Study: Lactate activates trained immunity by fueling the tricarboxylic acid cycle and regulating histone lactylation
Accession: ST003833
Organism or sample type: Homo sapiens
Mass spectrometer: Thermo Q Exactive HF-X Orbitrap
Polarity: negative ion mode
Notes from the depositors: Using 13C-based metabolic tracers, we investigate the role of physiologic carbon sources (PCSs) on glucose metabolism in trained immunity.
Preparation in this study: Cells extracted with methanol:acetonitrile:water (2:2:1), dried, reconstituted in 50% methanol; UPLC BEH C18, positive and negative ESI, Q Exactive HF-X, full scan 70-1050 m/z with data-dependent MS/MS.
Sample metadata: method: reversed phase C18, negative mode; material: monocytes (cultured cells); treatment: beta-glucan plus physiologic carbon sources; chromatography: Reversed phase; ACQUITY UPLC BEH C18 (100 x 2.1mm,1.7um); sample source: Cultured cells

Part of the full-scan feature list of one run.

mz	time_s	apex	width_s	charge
414.2329	553	1.3e4	3	-
102.0197	553	1.3e4	181	-
369.1273	553	1.2e4	3	-
515.1299	553	1.1e4	4	-
643.4442	553	1.0e4	3	-
381.1129	554	8.7e4	3	1
391.2520	554	5.5e4	43	-
413.2306	554	2.7e4	3	-
237.1859	554	2.3e4	3	-
136.9914	554	1.0e4	10	-
421.2795	555	4.4e4	24	-
793.5611	555	1.2e4	39	-
365.2696	555	1.2e4	5	-
381.2757	555	1.2e4	6	-
389.2302	555	3.4e4	3	1
384.2212	555	1.6e4	3	-
783.3326	555	1.3e4	4	-
769.3173	555	1.1e4	4	-
165.9791	555	1.2e5	51	1
337.1996	555	3.1e4	6	-
601.4868	555	2.3e4	6	1
273.1857	556	1.4e4	3	-
529.3304	557	5.3e4	3	1
345.2829	557	2.9e4	19	-
420.2831	557	1.2e4	22	-
691.5393	557	2.1e5	23	-
379.2787	557	1.2e5	13	-
353.2003	557	1.2e5	3	1
317.2120	557	6.5e4	3	1
377.2595	557	6.0e4	11	-
617.2744	557	3.2e4	3	1
301.2172	557	1.6e4	3	-
422.3024	557	1.5e4	22	-
523.2368	557	1.2e4	21	-
422.2831	557	1.2e4	17	-
663.5064	557	1.2e4	22	-
295.1827	557	1.2e4	13	-
471.2891	558	3.6e4	3	1
455.2415	558	2.3e4	2	-
387.2147	558	1.9e4	3	-
477.1971	558	1.2e4	18	-
237.1086	558	1.2e4	34	-
255.1963	558	1.2e4	5	-
205.1961	559	1.3e4	3	-
179.0350	559	1.2e4	90	-
585.3431	559	1.1e4	2	-
233.0470	559	1.1e4	77	-
271.2276	559	1.8e5	3	1
393.2675	559	2.8e4	18	-
417.2853	559	2.3e4	4	-
481.2566	559	2.2e4	4	-
706.5575	559	1.5e4	15	-
603.5022	559	1.2e4	3	-
257.2120	560	3.5e4	4	1
305.2121	560	2.4e4	4	1
505.2564	560	2.4e4	3	-
220.1468	560	2.5e4	4	-
377.3130	560	1.2e4	6	-
331.2674	561	7.3e4	18	-
360.2213	561	4.2e4	4	1
421.2263	561	3.9e4	3	1
397.2264	561	2.5e4	3	-
157.0119	561	2.4e4	99	-
421.2987	562	6.6e4	19	-
377.2595	562	6.2e4	15	-
948.5986	562	2.9e4	23	-
484.3275	562	2.1e4	4	-
536.2983	562	1.5e4	3	-
625.4516	562	1.5e4	24	-
1016.5839	562	1.3e4	22	-
321.2434	563	1.7e5	4	1
339.2540	563	4.9e4	3	1
341.2121	563	4.7e4	3	1
411.2153	563	2.3e4	3	-
645.5331	563	1.9e4	10	1
323.2591	563	8.7e4	4	1
317.1734	563	2.0e4	3	-
581.4605	563	1.9e4	3	1
692.5422	564	9.4e4	23	-
377.2854	564	3.9e4	24	1
419.3010	564	3.2e4	4	-
393.2936	564	1.7e4	18	-
332.2711	564	1.1e4	24	-
512.2985	564	1.3e4	3	-
269.2120	565	9.3e4	4	1
357.1893	565	2.2e4	4	-
371.2590	565	1.8e4	5	-
181.0718	565	1.7e4	89	-
643.2900	565	1.7e5	3	1
481.2566	565	8.8e4	4	1
627.5038	565	8.1e4	3	1
363.2153	565	5.7e4	4	1
73.8083	565	2.4e4	3	-
213.1860	565	1.4e4	4	-
407.2913	566	8.2e4	4	1
687.2786	566	8.1e4	4	-
455.2911	566	6.0e4	3	1
555.3477	566	5.5e4	4	1
497.3048	566	3.7e4	3	-
337.1428	566	1.0e4	2	-
